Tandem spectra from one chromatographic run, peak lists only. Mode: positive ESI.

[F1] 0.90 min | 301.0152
76.0720;4.8,
151.0414;6.2,
174.0633;5.2,
182.0168;4.8,
185.0803;14.9,
186.0873;12.3,
206.0132;4.6,
207.0359;5.4,
219.0500;4.2,
221.0572;100.0,
222.0563;16.9,
223.0569;37.8,
255.0839;4.8,
258.9439;6.2,
269.0971;6.0,
273.0559;6.4,
279.0094;5.2,
284.0473;5.0,
292.0713;5.4

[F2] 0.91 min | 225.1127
95.0062;3.9,
121.0681;4.2,
127.0521;3.6,
142.0147;8.1,
149.0011;3.5,
149.1225;3.6,
160.0348;3.5,
163.0628;4.4,
163.0934;3.5,
169.0464;4.2,
169.0859;3.6,
174.0784;4.1,
178.0457;4.7,
186.0880;4.2,
188.1283;6.0,
200.9712;3.6,
206.0534;4.4,
206.1281;3.9,
207.0494;4.4,
220.9671;3.6,
221.0066;3.9,
225.1110;100.0

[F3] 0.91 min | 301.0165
120.0651;4.6,
151.0376;4.3,
185.0847;7.1,
186.0874;8.9,
186.1092;7.9,
187.0856;4.5,
204.0358;6.1,
221.0577;100.0,
221.1091;4.2,
222.0407;6.3,
222.0621;15.0,
223.0555;13.9,
228.0390;4.5,
230.0450;4.2,
246.8822;4.8,
299.1448;4.3,
301.0153;16.9

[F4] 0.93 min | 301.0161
185.0803;8.1,
186.0887;21.7,
187.0843;5.8,
204.0316;5.9,
206.0256;4.4,
221.0584;100.0,
222.0619;14.4,
223.0587;14.5,
301.0136;11.7

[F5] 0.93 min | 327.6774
117.0851;4.4,
149.0663;4.6,
160.0367;5.2,
164.9752;5.6,
167.0685;5.2,
170.1121;4.8,
201.0408;5.0,
205.0676;8.2,
225.1125;100.0,
226.1121;11.2,
234.1110;7.4,
246.9877;6.2,
261.0023;4.4,
262.0956;5.0,
267.1318;7.0,
280.0994;5.2,
285.2751;5.2,
325.9773;4.6

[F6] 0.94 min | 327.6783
206.1365;5.6,
216.1164;4.5,
225.1126;100.0,
226.1234;4.8,
327.6827;11.4

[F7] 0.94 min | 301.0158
157.0809;4.4,
186.0883;32.6,
204.0276;13.0,
221.0576;100.0,
222.0583;11.6,
223.0522;29.9,
225.1118;6.2,
301.0141;10.1

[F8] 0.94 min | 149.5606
105.0293;100.0,
134.0570;18.9

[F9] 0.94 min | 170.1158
88.0337;5.2,
109.0266;11.0,
117.9540;7.1,
121.0164;8.1,
125.0218;8.7,
149.0081;8.7,
152.0662;7.7,
160.0488;11.6,
170.1152;100.0

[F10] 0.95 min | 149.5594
91.0495;16.7,
105.0292;100.0,
105.9591;18.5,
128.0229;16.7,
132.0061;20.8,
133.0063;11.9

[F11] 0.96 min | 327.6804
104.0664;9.1,
157.0817;8.1,
177.1203;5.8,
179.0374;5.5,
188.1215;6.5,
207.0592;6.5,
225.1143;100.0,
241.0756;6.8,
251.0474;6.1,
251.0714;7.1,
262.1024;8.4,
265.1130;7.8,
267.0461;8.4,
288.8940;6.8,
293.0199;7.1,
302.0889;6.1,
309.2105;9.1,
327.6820;6.5

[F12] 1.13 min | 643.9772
183.0988;73.3,
214.8609;66.7,
246.8937;63.4,
292.0726;83.4,
297.0741;60.0,
305.9416;56.7,
332.1307;63.4,
334.1239;66.7,
338.0976;76.7,
339.0948;56.7,
349.0340;76.7,
359.1791;73.3,
422.0996;76.7,
432.9552;66.7,
439.0617;63.4,
441.1155;80.0,
443.9481;93.4,
454.9626;76.7,
470.4719;100.0,
516.9575;70.0,
517.5874;73.3,
535.1811;66.7

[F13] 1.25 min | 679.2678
163.0727;6.3,
165.1390;5.6,
182.9886;6.4,
196.1101;5.6,
225.0676;4.2,
337.1045;41.2,
338.1082;8.0,
364.3141;5.0,
365.1383;100.0,
366.1437;25.0,
367.0111;4.2,
405.9091;6.8,
414.9982;4.0,
451.0610;5.0,
469.0021;4.2,
558.3018;5.4,
575.5494;4.3,
591.1423;4.2,
643.0845;4.0

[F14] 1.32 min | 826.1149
188.0685;23.6,
189.0725;7.1,
207.1026;6.8,
321.0361;7.7,
337.0938;6.8,
375.0699;7.4,
383.1328;6.2,
435.0361;7.1,
448.9148;6.5,
452.9045;7.1,
495.9390;5.6,
540.0104;8.6,
541.1435;10.6,
566.7052;7.4,
588.9408;7.4,
616.0037;6.8,
617.9913;6.2,
622.0292;100.0,
622.1237;7.7,
623.0447;15.6,
644.0237;8.6,
687.1210;6.5

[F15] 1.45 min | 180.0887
105.0274;10.2,
121.0601;5.1,
125.0929;13.0,
138.9619;7.0,
151.0694;16.5,
152.0547;8.3,
159.0774;9.5,
161.0643;19.7,
162.0596;7.6,
162.0784;9.2,
164.0676;7.9,
166.0531;6.7,
171.0418;8.6,
171.0832;93.7,
173.0175;9.2,
180.0879;100.0

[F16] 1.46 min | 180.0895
109.0382;4.4,
125.0937;9.4,
143.1067;5.9,
151.0662;7.3,
159.0833;4.9,
161.0567;5.9,
168.0900;4.1,
171.0836;100.0,
180.0883;69.3

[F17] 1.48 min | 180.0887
109.0379;5.4,
125.0954;5.8,
143.1069;9.1,
162.1096;4.1,
171.0842;100.0,
175.0144;4.7,
180.0891;90.6

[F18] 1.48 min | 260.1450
84.0416;4.5,
113.0193;4.6,
125.0963;4.3,
143.1029;9.6,
144.0547;4.5,
156.9909;5.3,
169.0865;5.0,
171.0834;37.4,
171.8098;5.0,
180.0907;100.0,
199.0714;12.9,
200.0717;4.3,
215.0317;5.0,
235.0857;6.4

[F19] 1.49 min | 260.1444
81.0281;5.2,
125.0853;5.0,
130.9759;5.0,
132.0979;7.9,
143.1058;26.5,
151.0148;5.0,
171.0845;86.1,
172.0895;6.9,
176.9716;5.6,
179.8810;6.0,
180.0898;100.0,
182.0829;11.9,
199.0608;11.0,
212.0296;5.6,
212.1370;5.6,
217.0720;10.0,
220.1043;8.7,
231.0501;4.8,
235.0871;5.4,
243.0324;6.5,
245.1225;5.8,
249.0914;4.8

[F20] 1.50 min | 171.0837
88.9509;5.6,
118.0420;8.9,
125.0964;6.9,
129.9899;6.9,
136.9152;5.2,
137.0945;8.2,
143.0989;11.1,
144.0526;16.7,
155.1063;6.6,
158.0161;11.8,
162.0839;7.5,
171.0823;100.0

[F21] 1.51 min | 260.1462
125.0913;4.9,
143.1040;14.1,
162.0776;7.8,
171.0833;57.4,
177.0228;5.8,
180.0883;100.0,
181.0535;5.5,
181.0942;5.1,
186.0887;7.1,
217.0710;15.4,
235.0868;8.8,
243.0292;4.7

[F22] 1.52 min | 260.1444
132.0981;5.0,
143.1042;20.3,
162.0800;7.9,
171.0833;27.9,
180.0897;100.0,
199.0661;4.8

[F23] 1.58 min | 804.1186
181.0824;4.3,
183.0974;100.0,
184.0996;10.5,
644.0137;17.0,
709.1725;4.4

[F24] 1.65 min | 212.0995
77.0321;4.9,
105.0322;12.4,
123.0429;4.9,
131.9702;5.8,
149.0584;100.0,
150.0580;14.1,
151.0365;7.5,
167.0695;6.1,
175.1408;4.6,
179.0678;8.8,
184.9668;4.6,
197.1124;4.4,
201.0924;6.6,
206.0390;6.1

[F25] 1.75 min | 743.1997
181.0491;4.7,
181.0808;7.8,
305.0728;5.3,
382.9921;4.7,
383.0952;100.0,
384.0966;37.0,
385.1136;7.2,
399.0731;4.5,
408.9406;4.3,
472.4516;4.5,
479.0233;4.1,
500.8678;4.7,
519.0174;4.3,
531.9623;4.3,
540.5129;4.7,
563.5417;5.1,
591.1600;14.3,
649.4248;4.1

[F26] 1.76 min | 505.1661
103.0416;5.0,
142.9514;3.3,
167.0647;4.3,
195.0295;4.8,
205.0488;4.3,
213.0979;4.0,
298.0373;4.0,
308.0170;4.5,
327.1126;4.7,
333.0354;3.7,
337.1033;12.3,
349.0949;4.5,
365.0700;6.2,
383.0898;7.2,
389.0676;3.5,
390.1177;4.3,
421.1707;4.0,
426.1371;6.0,
430.0065;3.7,
432.0350;5.2,
447.0617;5.0,
505.1705;100.0

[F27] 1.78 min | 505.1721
150.0580;4.8,
175.0383;5.1,
243.9637;3.8,
292.9898;4.5,
295.0172;4.5,
307.1380;3.4,
337.9891;6.6,
341.0292;3.7,
346.2130;4.3,
350.0894;3.7,
354.9951;3.7,
383.0729;4.5,
383.0998;5.2,
384.0760;4.1,
396.0212;4.3,
407.1169;4.5,
410.9282;5.2,
417.0965;4.3,
417.9881;4.0,
449.0986;3.4,
450.1347;4.0,
505.1691;100.0

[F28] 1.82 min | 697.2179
165.0585;5.4,
284.9930;4.4,
303.0888;4.2,
335.1341;6.0,
337.1038;100.0,
337.1544;4.2,
338.0811;9.4,
338.1103;23.2,
383.0955;21.1,
384.0885;4.2,
418.0591;4.9,
441.0779;4.5,
448.1399;4.2,
466.1343;4.5,
487.0290;4.2,
508.5042;5.0,
528.0742;4.7,
579.2838;4.2,
597.1270;4.4,
665.1134;5.4

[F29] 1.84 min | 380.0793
127.0400;55.6,
137.0369;57.8,
140.0401;55.6,
155.0585;53.3,
181.0481;53.3,
195.0557;55.6,
195.0753;53.3,
199.0563;93.3,
199.0753;66.7,
200.0726;46.7,
221.0417;68.9,
232.0391;73.3,
249.1664;66.7,
253.1285;60.0,
286.0808;60.0,
290.0680;82.2,
291.0105;64.5,
291.0519;84.4,
301.0847;80.0,
303.0879;100.0,
307.0958;55.6,
378.1797;48.9

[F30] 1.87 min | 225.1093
111.0788;6.2,
129.0856;5.9,
137.0611;9.1,
144.0617;7.5,
147.1140;6.8,
149.0975;5.9,
153.9476;9.8,
159.9573;6.8,
161.1105;6.5,
166.1292;9.4,
174.9875;5.5,
175.0174;6.8,
181.0463;8.1,
184.9302;6.5,
195.0555;8.1,
196.0960;7.2,
198.9591;6.2,
199.0580;5.9,
200.9759;7.5,
203.0624;11.7,
206.0651;5.2,
225.1107;100.0

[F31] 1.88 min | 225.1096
121.0137;5.5,
151.0380;10.4,
165.0898;6.3,
167.0648;4.6,
173.0657;9.3,
177.9536;4.9,
179.0379;9.5,
190.9608;5.2,
197.0425;8.7,
200.8469;8.4,
207.0973;5.5,
217.0089;4.4,
225.1080;100.0

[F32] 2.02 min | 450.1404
139.0343;5.6,
151.0384;17.0,
303.0869;100.0,
304.0885;19.4,
305.0934;5.6

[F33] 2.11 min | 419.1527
123.0391;6.4,
139.0362;23.0,
165.0536;5.8,
223.0951;3.9,
291.0855;68.4,
357.1555;3.9,
359.1340;3.2,
417.1360;4.9,
419.1533;100.0

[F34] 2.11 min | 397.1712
85.0231;26.3,
97.0223;4.9,
99.0426;5.0,
101.0557;6.7,
103.0353;25.6,
127.0359;75.4,
139.0367;8.9,
145.0469;100.0,
146.0502;12.1,
163.0575;46.8,
187.0597;6.7,
195.0952;11.1,
205.0673;5.1,
223.0966;8.3,
259.1202;8.5,
271.0771;6.1,
289.0919;16.0,
307.1023;25.1,
308.1042;4.7,
310.0606;9.1,
361.1452;6.4,
379.1614;5.0

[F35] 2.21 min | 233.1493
99.0759;4.3,
103.0446;5.1,
109.0570;4.0,
115.0434;6.3,
124.9908;4.2,
154.0526;5.1,
154.1021;4.7,
154.1250;7.6,
155.0027;9.1,
161.0990;4.2,
174.1535;12.1,
181.0475;5.4,
183.0622;4.2,
190.0215;6.3,
193.0434;8.0,
201.0398;5.3,
204.0759;5.4,
211.0531;8.0,
220.0579;8.5,
226.0504;4.3,
228.0913;4.7,
233.1471;100.0

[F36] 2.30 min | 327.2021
84.0774;6.5,
89.0549;64.9,
90.0573;8.6,
107.0455;36.5,
107.0647;11.6,
127.0342;10.3,
133.0825;100.0,
145.0463;7.2,
149.0552;7.9,
149.0941;33.7,
150.0971;9.0,
173.0539;5.9,
177.1121;46.8,
233.0784;6.2,
233.1161;7.7,
239.1486;11.2,
265.0543;5.7,
275.1339;8.0,
282.1370;6.2,
325.1606;18.3,
325.2151;5.8,
327.2047;84.4

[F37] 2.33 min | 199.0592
95.0439;14.9,
99.0729;7.7,
116.9727;7.7,
123.0396;21.3,
125.0198;6.9,
128.0390;7.4,
139.0502;6.7,
140.0457;60.5,
142.0425;6.2,
144.9835;8.2,
149.0203;8.5,
155.0669;100.0,
155.9749;8.2,
163.0722;17.7,
167.0290;10.3,
173.0784;14.9,
181.0855;31.5,
181.1203;15.9,
182.0897;7.9,
187.0795;7.9,
188.0313;8.2,
199.0564;62.5

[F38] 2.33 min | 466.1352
106.0263;8.3,
124.0376;24.3,
127.0345;8.7,
145.0477;6.4,
169.0475;36.0,
170.0484;12.7,
180.0846;9.1,
181.0491;100.0,
182.0541;10.9,
185.0875;7.6,
247.0616;8.9,
250.0692;30.8,
251.1231;65.8,
252.1244;22.3,
267.1168;7.2,
268.0816;63.2,
269.0876;10.5,
331.1003;8.1,
448.1030;8.7,
463.1607;8.3,
464.2489;7.8,
466.1369;46.3

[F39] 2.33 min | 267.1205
95.0435;7.1,
123.0412;6.6,
144.0672;6.9,
151.1044;7.3,
173.0597;12.8,
174.9730;6.9,
183.1019;10.1,
191.1060;5.7,
203.0671;8.2,
207.1010;6.9,
209.1101;7.6,
215.1171;7.3,
216.1102;8.2,
228.0494;5.3,
236.0983;5.7,
243.0833;5.5,
245.0463;5.5,
249.1122;26.8,
249.1651;6.9,
251.1617;5.0,
265.1530;6.0,
267.1219;100.0

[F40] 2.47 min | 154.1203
79.0480;6.5,
81.0663;5.0,
84.0785;6.1,
93.0672;5.6,
95.0412;8.0,
95.0828;16.5,
108.0812;5.4,
109.1134;3.7,
111.0768;6.7,
123.0326;3.9,
125.0855;8.2,
126.0595;6.5,
127.1174;6.9,
130.0388;7.6,
131.9723;6.7,
140.0558;7.6,
154.1219;100.0

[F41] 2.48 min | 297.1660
95.0428;5.4,
117.0810;3.9,
131.0403;3.4,
132.0555;7.4,
135.0390;11.4,
139.0722;3.9,
148.0488;3.8,
177.0880;4.5,
193.1064;3.4,
203.0803;3.8,
207.1042;6.7,
226.0492;3.4,
228.0633;3.5,
251.1066;10.6,
267.1324;5.7,
277.1228;7.5,
277.1793;4.3,
279.0896;5.1,
279.1376;7.9,
280.1416;4.9,
295.1356;13.6,
297.1666;100.0

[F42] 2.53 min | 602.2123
167.0694;6.2,
249.1117;100.0,
250.1136;22.1,
251.1225;8.2,
267.1238;35.3,
268.1263;5.9,
320.1025;6.2,
405.1929;6.8,
495.1511;4.0,
521.1868;9.0,
521.6859;8.8,
602.2130;63.4

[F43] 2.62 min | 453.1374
151.0384;2.5,
155.0806;1.5,
163.0649;1.4,
185.0817;1.4,
208.1034;1.3,
217.1227;2.5,
235.1307;1.8,
239.1214;1.5,
250.1020;1.4,
253.1442;2.7,
267.1543;3.7,
271.1554;4.6,
285.0213;1.5,
289.1616;1.5,
329.0810;1.3,
329.1362;1.9,
347.1452;1.4,
391.1339;4.1,
393.1200;2.6,
394.1198;1.5,
451.2485;12.3,
453.1358;100.0

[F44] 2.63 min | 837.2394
156.0058;11.8,
156.0292;4.6,
181.0491;4.7,
249.1143;9.6,
267.1243;12.6,
285.0204;100.0,
286.0214;11.5,
287.0161;40.2

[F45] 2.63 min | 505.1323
127.0353;4.3,
135.0757;3.2,
156.0112;3.8,
177.1604;6.7,
181.0440;5.2,
211.1326;3.4,
213.1845;6.1,
223.0599;3.2,
233.1604;3.4,
261.1033;6.3,
265.1390;9.9,
266.1129;4.0,
267.1581;10.7,
287.0127;5.6,
291.1178;7.0,
295.2021;3.9,
307.1511;3.3,
315.1199;3.7,
337.1038;3.8,
341.1490;4.1,
365.0818;3.6,
505.1335;100.0

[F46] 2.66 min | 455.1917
85.0237;12.8,
103.0350;19.3,
107.0442;17.1,
127.0358;100.0,
128.0396;8.0,
145.0458;29.9,
149.0944;19.0,
187.0596;12.2,
225.1057;4.4,
227.0889;9.9,
271.0810;9.5,
289.0923;4.1,
437.1761;4.4,
453.2458;9.5,
455.1930;8.0

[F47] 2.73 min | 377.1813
85.0236;25.5,
99.0388;4.6,
103.0346;31.5,
109.0257;6.0,
127.0355;100.0,
128.0387;4.7,
137.0567;5.8,
145.0467;31.3,
187.0580;16.5,
193.0847;4.0,
253.0716;4.2,
271.0816;7.9,
275.1497;4.3,
377.1785;5.5

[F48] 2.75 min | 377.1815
85.0234;16.7,
103.0351;43.5,
109.0252;10.3,
127.0357;100.0,
128.0384;5.3,
145.0473;28.6,
151.0722;4.8,
187.0569;8.1,
193.0830;4.8,
253.0731;5.1,
271.0883;6.5

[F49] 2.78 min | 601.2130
167.0671;14.1,
181.0494;51.8,
182.0458;12.0,
185.0806;55.3,
209.0791;18.2,
210.0815;9.6,
255.0875;100.0,
256.0939;11.4,
265.0975;12.0,
283.1513;11.4,
323.1557;11.2,
337.1044;23.9,
361.1270;14.7,
399.1345;17.8,
414.1391;10.0,
417.1363;24.9,
461.1442;9.2,
598.3041;14.5,
598.3516;9.2,
599.1964;12.0,
599.3083;12.9,
599.3466;12.5

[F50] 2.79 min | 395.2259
87.0388;8.3,
89.0553;73.5,
124.0780;10.8,
133.0819;100.0,
144.0730;61.8,
149.0578;8.5,
166.0900;74.4,
177.1100;59.7,
188.1007;62.5,
191.1097;8.2,
196.0951;7.5,
210.1130;29.8,
211.0935;15.4,
221.1404;20.8,
232.1283;14.2,
235.1286;7.5,
261.1179;8.7,
309.1694;10.1,
359.2022;9.1,
393.1381;9.1,
393.1885;60.7,
393.2272;22.6

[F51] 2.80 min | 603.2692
227.0583;4.7,
245.0681;12.8,
263.0792;17.1,
415.1648;100.0,
416.1669;21.7,
433.1723;4.2

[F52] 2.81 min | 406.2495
80.0493;26.6,
87.0394;6.0,
89.0550;80.7,
90.0593;7.6,
102.0633;18.8,
107.0670;4.6,
111.0683;5.6,
124.0773;34.4,
133.0822;100.0,
146.0898;14.8,
155.0969;39.4,
164.1050;10.7,
175.1107;5.1,
177.1112;60.4,
199.1256;23.7,
203.0759;5.7,
211.0872;4.8,
215.1315;4.7,
221.1406;14.1,
233.0796;5.9,
243.1563;7.5,
369.2332;5.2

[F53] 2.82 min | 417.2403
89.0551;100.0,
131.0709;9.2,
133.0820;87.1,
134.0868;12.5,
144.0752;68.6,
163.0303;7.7,
166.0885;68.0,
177.1112;60.2,
188.1024;25.4,
210.1161;23.7,
227.0527;9.0,
232.1279;21.3,
239.1506;9.5,
245.0710;20.2,
254.1406;12.0,
255.1450;12.9,
263.0797;29.9,
291.1980;8.6,
309.1911;8.8,
335.1765;8.0,
415.0993;42.1,
415.1647;25.4

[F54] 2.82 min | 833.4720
151.0328;2.2,
157.0979;1.3,
181.0491;5.8,
233.1128;1.1,
275.0930;1.3,
295.0837;2.0,
303.1813;1.1,
313.0963;4.8,
419.1415;1.1,
519.1415;1.8,
525.3100;1.1,
627.0769;1.1,
630.4979;1.1,
635.2163;1.1,
644.0287;1.2,
707.1547;1.1,
771.7781;1.1,
801.2056;1.1,
829.5131;3.9,
830.5120;2.4,
831.2286;23.3,
833.4709;100.0

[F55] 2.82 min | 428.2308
89.0571;1.8,
99.0729;1.7,
133.0812;3.1,
166.0901;1.2,
177.1140;1.9,
213.0632;1.3,
217.0421;1.4,
232.0679;3.8,
240.1107;1.4,
267.1563;1.6,
281.0819;1.4,
301.1164;1.3,
325.1007;1.7,
353.1123;1.2,
355.1269;1.2,
409.2158;1.3,
410.2007;1.5,
425.2336;2.3,
425.7268;3.3,
426.2184;5.0,
426.2570;1.7,
428.2295;100.0

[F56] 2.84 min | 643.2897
211.0740;59.1,
212.0777;10.9,
225.0893;5.8,
251.1063;4.5,
253.0847;15.8,
269.1165;7.7,
275.1073;7.3,
279.1366;14.8,
293.1163;21.2,
294.1222;5.0,
297.1489;13.9,
311.1278;100.0,
312.1310;22.8,
329.1384;41.8,
330.1408;10.4,
641.3705;6.7

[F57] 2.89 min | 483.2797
89.0552;78.4,
131.0652;7.1,
133.0828;100.0,
134.0876;8.9,
144.0748;62.2,
155.0988;6.3,
166.0883;45.2,
177.1097;41.5,
188.1003;49.8,
199.1228;9.6,
210.1148;37.1,
221.1369;13.2,
232.1266;24.1,
243.1514;12.9,
254.1379;12.4,
276.1554;13.6,
283.1453;7.0,
283.1782;7.1,
298.1709;5.8,
309.1887;6.6,
481.2427;11.9,
483.2845;15.2

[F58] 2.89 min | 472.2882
80.0494;23.5,
87.0381;8.6,
89.0553;100.0,
102.0632;35.9,
124.0777;38.7,
131.0671;16.3,
133.0829;95.7,
146.0931;14.0,
155.0968;27.2,
166.0870;6.6,
168.1030;11.1,
177.1108;85.0,
199.1253;14.6,
221.1397;29.7,
225.1443;7.8,
233.0747;7.7,
243.1517;8.9,
265.1553;10.0,
267.1553;6.6,
309.1854;6.7,
327.2005;7.8,
469.2509;8.9

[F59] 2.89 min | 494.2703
89.0538;2.0,
133.0822;2.8,
137.0560;2.5,
144.0758;2.7,
151.0365;24.3,
152.0407;3.5,
169.0479;4.5,
177.1064;1.8,
185.0803;8.0,
188.1003;2.5,
232.1288;3.4,
283.1504;2.5,
295.0775;6.0,
313.0923;6.3,
427.1954;2.4,
475.2140;3.3,
476.2184;2.0,
483.2792;2.1,
491.2617;8.3,
491.7670;5.9,
492.2586;2.2,
494.2698;100.0

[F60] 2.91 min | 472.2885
80.0491;27.7,
87.0384;26.9,
89.0544;50.9,
90.0583;12.6,
102.0644;29.4,
124.0780;30.6,
133.0830;100.0,
146.0914;16.0,
155.0974;43.1,
169.0838;14.0,
177.1104;48.3,
190.1241;10.9,
221.1403;28.9,
233.0855;10.0,
263.1252;10.0,
265.1367;12.3,
265.1673;11.1,
349.2534;10.3,
469.2725;28.9,
470.2489;11.7,
470.2837;17.4,
470.7807;10.0

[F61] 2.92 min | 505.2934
89.0553;44.1,
133.0832;58.4,
144.0741;77.1,
155.0962;15.6,
166.0880;100.0,
177.1107;34.9,
181.0470;18.5,
188.1016;55.5,
197.0138;13.7,
210.1205;19.8,
221.1375;24.0,
232.1301;17.9,
233.0739;31.5,
254.1420;18.1,
267.0529;34.3,
285.0650;37.0,
293.1334;18.7,
295.0464;63.0,
295.1873;19.5,
313.0603;78.8,
459.1339;22.3,
503.2115;12.0

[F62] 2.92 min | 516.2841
89.0549;7.3,
124.0748;3.8,
127.0381;1.9,
133.0831;7.7,
144.0755;2.1,
151.0389;2.0,
166.0892;3.0,
177.1074;6.2,
188.1009;4.1,
191.1444;4.5,
199.1246;2.3,
209.1537;7.1,
210.1223;2.6,
211.1697;5.3,
221.1354;3.3,
233.0775;4.4,
307.1298;2.7,
309.1305;4.4,
362.1053;2.0,
513.2756;7.3,
513.7753;4.4,
516.2822;100.0

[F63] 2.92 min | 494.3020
87.0409;19.3,
89.0542;65.5,
124.0773;20.1,
133.0831;100.0,
137.0579;17.1,
151.0358;29.5,
155.0961;27.6,
177.1109;44.4,
199.1248;19.7,
221.1366;19.3,
230.0688;25.6,
233.0811;24.9,
243.1487;20.4,
283.1498;27.6,
285.0647;18.0,
301.0991;33.3,
303.0341;27.1,
458.2066;23.6,
459.1339;28.2,
460.1391;21.9,
475.2173;24.5,
476.2107;21.4

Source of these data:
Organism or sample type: Homo sapiens
Instrument: maXis
Material: skin
Clinical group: healthy
Title: DrugMetabolism
MassIVE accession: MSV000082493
